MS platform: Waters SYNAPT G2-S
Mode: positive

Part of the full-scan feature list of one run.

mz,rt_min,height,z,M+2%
710.196,21.30,7.2e2,-,-
983.247,21.33,6.3e2,-,-
503.099,21.33,4.4e2,-,-
333.055,21.37,5.5e2,-,-
332.952,21.37,5.4e2,-,-
614.171,21.37,4.7e2,-,-
1057.291,21.37,8.5e2,-,-
422.466,21.39,5.6e2,-,-
570.597,21.39,4.3e2,-,-
342.703,21.39,4.6e2,-,-
226.104,21.39,4.5e2,-,-
356.679,21.39,4.4e2,-,-
111.090,21.42,6.2e2,-,-
232.917,21.42,5.2e2,-,-
515.230,21.42,5.1e2,-,-
332.297,21.42,4.7e2,-,-
911.242,21.42,5.5e2,1,-
528.507,21.44,5.3e2,-,-
985.263,21.44,4.7e2,-,-
613.181,21.46,6.6e2,-,-
947.270,21.48,8.9e2,1,90
1022.292,21.48,7.5e2,-,-
1021.287,21.48,7.0e2,-,-
873.256,21.48,6.9e2,-,-
875.260,21.48,5.8e2,-,-
234.914,21.48,4.9e2,-,-
402.398,21.54,4.5e2,-,-
117.953,21.55,9.1e2,-,-
1132.306,21.55,6.0e2,-,-
335.335,21.55,7.2e2,-,-
333.030,21.55,4.9e2,-,-
208.873,21.55,4.8e2,-,-
488.500,21.57,4.4e2,-,-
614.167,21.59,5.9e2,-,-
519.132,21.61,5.3e2,-,-
837.226,21.61,4.9e2,-,-
332.943,21.61,4.5e2,-,-
516.235,21.65,7.4e2,-,-
614.171,21.65,5.1e2,-,-
752.232,21.71,8.9e2,-,-
332.975,21.73,4.4e2,-,-
530.518,21.73,4.4e2,-,-
763.199,21.74,7.0e2,1,-
346.305,21.74,6.1e2,-,-
874.248,21.74,5.6e2,1,51
551.621,21.77,7.6e2,1,-
376.352,21.77,4.6e2,-,-
170.126,21.78,5.7e2,-,-
332.948,21.80,5.1e2,-,-
836.221,21.81,8.8e2,-,-
762.222,21.82,4.5e2,-,-
1132.297,21.85,8.5e2,1,-
333.038,21.85,6.2e2,-,-
183.191,21.85,5.6e2,-,-
530.521,21.85,5.0e2,-,-
874.256,21.87,5.4e2,-,-
943.293,21.87,4.6e2,-,-
948.268,21.87,4.3e2,-,-
613.179,21.87,8.1e2,-,-
208.872,21.87,5.2e2,-,-
340.707,21.87,4.5e2,-,-
327.376,21.97,7.4e2,-,-
1132.306,21.97,7.4e2,-,-
522.588,21.97,4.4e2,-,-
346.341,22.04,6.3e2,-,-
332.823,22.04,5.6e2,-,-
1059.280,22.04,5.8e2,-,-
766.260,22.04,5.0e2,-,-
1133.291,22.07,6.5e2,-,-
327.377,22.07,6.3e2,-,-
366.405,22.07,5.5e2,-,-
515.225,22.07,5.4e2,-,-
332.955,22.08,5.1e2,-,-
332.998,22.08,4.9e2,-,-
341.013,22.09,5.8e2,-,-
538.161,22.15,5.7e2,-,-
332.979,22.16,5.4e2,-,-
873.255,22.20,6.5e2,-,-
332.300,22.20,5.0e2,-,-
149.025,22.25,9.1e2,-,-
570.586,22.25,7.2e2,-,-
689.189,22.25,4.4e2,-,-
346.304,22.27,6.3e2,-,-
124.086,22.30,5.5e2,-,-
710.193,22.30,7.4e2,-,-
688.196,22.30,6.0e2,-,-
429.084,22.30,5.8e2,-,-
232.917,22.30,5.6e2,-,-
208.094,22.30,4.5e2,-,-
911.235,22.31,5.1e2,-,-
333.043,22.31,5.0e2,-,-
154.084,22.31,4.8e2,-,-
346.308,22.31,5.4e2,-,-
340.706,22.31,5.0e2,-,-
332.995,22.31,4.5e2,-,-
1131.280,22.32,5.0e2,-,-
984.276,22.32,4.6e2,-,-
1057.262,22.33,6.0e2,-,-
985.260,22.33,5.9e2,-,-
332.971,22.33,5.2e2,-,-
515.231,22.33,4.9e2,-,-
474.458,22.42,4.9e2,-,-
1130.311,22.47,9.0e2,-,-
837.228,22.47,5.4e2,-,-
530.522,22.47,5.2e2,-,-
1132.291,22.49,7.3e2,-,-
570.589,22.50,8.1e2,-,-
710.195,22.50,6.6e2,-,-
542.557,22.50,5.3e2,-,-
1058.271,22.50,7.9e2,-,-
333.018,22.50,4.6e2,-,-
280.092,22.54,6.7e2,-,-
332.917,22.54,5.1e2,-,-
1059.270,22.54,4.5e2,-,-
429.084,22.54,4.4e2,-,-
402.403,22.64,8.0e2,-,-
983.249,22.64,7.1e2,-,-
332.909,22.65,4.8e2,-,-
80.947,22.74,6.8e2,-,-
1059.281,22.74,5.4e2,-,-
688.185,22.74,7.0e2,-,-
333.076,22.74,4.8e2,-,-
232.917,22.74,6.0e2,-,-
376.352,22.75,4.5e2,-,-
910.251,22.80,8.7e2,-,-
949.275,22.80,8.3e2,-,-
947.272,22.80,7.5e2,-,-
873.251,22.80,6.5e2,-,-
874.255,22.80,6.5e2,-,-
875.255,22.80,5.9e2,1,-
1021.288,22.80,4.3e2,-,-
948.269,22.84,5.4e2,-,-
333.146,22.84,4.8e2,-,-
269.099,22.87,4.8e2,-,-
710.200,22.87,6.6e2,-,-
215.253,22.87,5.8e2,-,-
182.079,22.87,5.7e2,-,-
1131.317,22.87,4.8e2,-,-
1059.268,22.89,5.7e2,-,-
422.467,22.89,5.6e2,-,-
91.054,22.89,5.0e2,-,-
571.593,22.89,4.4e2,-,-
1133.297,22.91,5.1e2,-,-
332.891,22.95,4.9e2,-,-
327.377,22.96,6.7e2,-,-
614.479,22.96,4.7e2,-,-
154.084,22.96,4.4e2,-,-
346.305,23.05,6.0e2,-,-
429.083,23.07,7.4e2,1,-
349.325,23.07,4.3e2,-,-
117.954,23.08,5.9e2,-,-
948.278,23.08,5.5e2,-,-
332.973,23.08,4.5e2,-,-
149.024,23.09,6.2e2,-,-
332.929,23.12,4.6e2,-,-
332.301,23.12,4.6e2,-,-
570.589,23.12,8.8e2,-,-
415.031,23.12,5.7e2,-,-
1132.304,23.17,5.8e2,-,-
503.098,23.18,5.3e2,-,-
985.257,23.18,4.9e2,1,-
949.273,23.18,5.1e2,-,-
253.115,23.30,5.8e2,-,-
1059.272,23.30,5.6e2,-,-
542.558,23.35,5.4e2,-,-
947.274,23.35,6.7e2,-,-
516.229,23.35,6.3e2,-,-
911.241,23.35,6.1e2,-,-
948.265,23.35,4.6e2,1,-
515.227,23.35,4.9e2,-,-
874.255,23.35,4.6e2,-,-
388.385,23.39,6.0e2,-,-
269.095,23.39,7.6e2,-,-
402.403,23.39,7.3e2,-,-
332.978,23.39,5.3e2,-,-
984.272,23.39,7.1e2,1,-
753.228,23.41,5.0e2,-,-
688.196,23.43,6.3e2,-,-
762.202,23.55,9.0e2,-,-
332.299,23.55,5.0e2,-,-
333.040,23.55,4.7e2,-,-
1057.267,23.55,8.9e2,-,-
528.506,23.55,5.6e2,-,-
374.336,23.55,4.5e2,-,-
332.995,23.55,4.3e2,-,-
240.229,23.58,6.9e2,-,-
1132.309,23.58,6.3e2,-,-
402.402,23.58,6.3e2,-,-
332.928,23.59,5.3e2,-,-
515.222,23.59,4.4e2,-,-
376.352,23.64,4.5e2,-,-
340.706,23.64,5.0e2,-,-
571.591,23.64,4.6e2,-,-
752.236,23.67,6.4e2,-,-
873.255,23.70,5.7e2,-,-
215.254,23.70,4.7e2,-,-
911.241,23.73,4.5e2,-,-
1131.280,23.73,6.5e2,-,-
389.391,23.73,5.0e2,-,-
985.254,23.73,4.7e2,-,-
352.211,23.73,4.6e2,-,-
356.064,23.73,4.3e2,-,-
542.556,23.74,5.3e2,-,-
1058.271,23.74,9.1e2,-,-
910.234,23.74,7.2e2,-,-
74.930,23.74,5.6e2,-,-
341.013,23.74,5.2e2,-,-
528.505,23.74,4.4e2,-,-
280.093,23.77,7.6e2,-,-
286.306,23.77,6.4e2,-,-
320.292,23.81,4.4e2,-,-
332.937,23.82,4.4e2,-,-
763.205,23.83,5.5e2,-,-
516.239,23.83,5.1e2,-,-
948.265,23.89,7.0e2,-,-
332.901,23.89,5.6e2,-,-
269.298,23.89,4.5e2,-,-
985.252,23.99,4.5e2,-,-
335.333,24.00,8.3e2,-,-
80.947,24.00,6.7e2,-,-
488.500,24.00,4.3e2,-,-
1132.292,24.04,7.4e2,1,-
837.224,24.04,4.5e2,-,-
332.891,24.05,4.4e2,-,-
571.593,24.07,4.5e2,-,-
408.357,24.07,4.5e2,-,-
332.909,24.16,5.2e2,-,-
950.273,24.22,4.8e2,-,-
985.260,24.22,5.3e2,-,-
182.080,24.22,5.0e2,-,-
949.263,24.22,4.6e2,-,-
984.246,24.22,4.4e2,-,-
114.892,24.23,9.1e2,-,-
488.505,24.23,5.1e2,-,-
515.229,24.28,4.4e2,-,-
1132.292,24.28,8.6e2,-,-
422.466,24.35,4.4e2,-,-
332.299,24.38,6.6e2,3,-
182.078,24.38,6.0e2,-,-
763.214,24.40,5.4e2,-,-
836.217,24.43,6.6e2,-,-
948.266,24.43,4.6e2,-,-
333.054,24.43,4.5e2,-,-
281.049,24.44,5.1e2,-,-
688.196,24.45,5.9e2,1,-
538.157,24.45,6.2e2,-,-
571.591,24.45,4.7e2,-,-
949.270,24.45,4.5e2,-,-
149.024,24.45,6.2e2,-,-
947.276,24.50,5.9e2,-,-
768.239,24.50,5.3e2,-,-
332.913,24.50,5.0e2,-,-
503.100,24.51,5.4e2,-,-
194.114,24.51,4.9e2,-,-
327.377,24.52,6.7e2,-,-
320.288,24.62,4.9e2,-,-
382.688,24.62,4.5e2,-,-
346.306,24.62,7.0e2,-,-
542.557,24.62,6.0e2,-,-
332.935,24.62,5.4e2,-,-
324.731,24.62,5.1e2,-,-
349.324,24.64,4.4e2,-,-
873.252,24.68,4.4e2,-,-
837.219,24.69,4.5e2,-,-
333.061,24.71,4.9e2,-,-
1132.306,24.73,5.7e2,-,-
280.094,24.73,4.8e2,-,-
570.594,24.75,5.5e2,-,-
947.274,24.79,6.3e2,1,-
286.306,24.85,5.4e2,-,-
332.298,24.85,4.8e2,-,-
710.201,24.89,7.5e2,-,-
1130.283,24.90,6.6e2,-,-
984.249,24.90,7.6e2,-,-
332.956,24.90,6.7e2,-,-
836.233,24.95,7.0e2,-,-
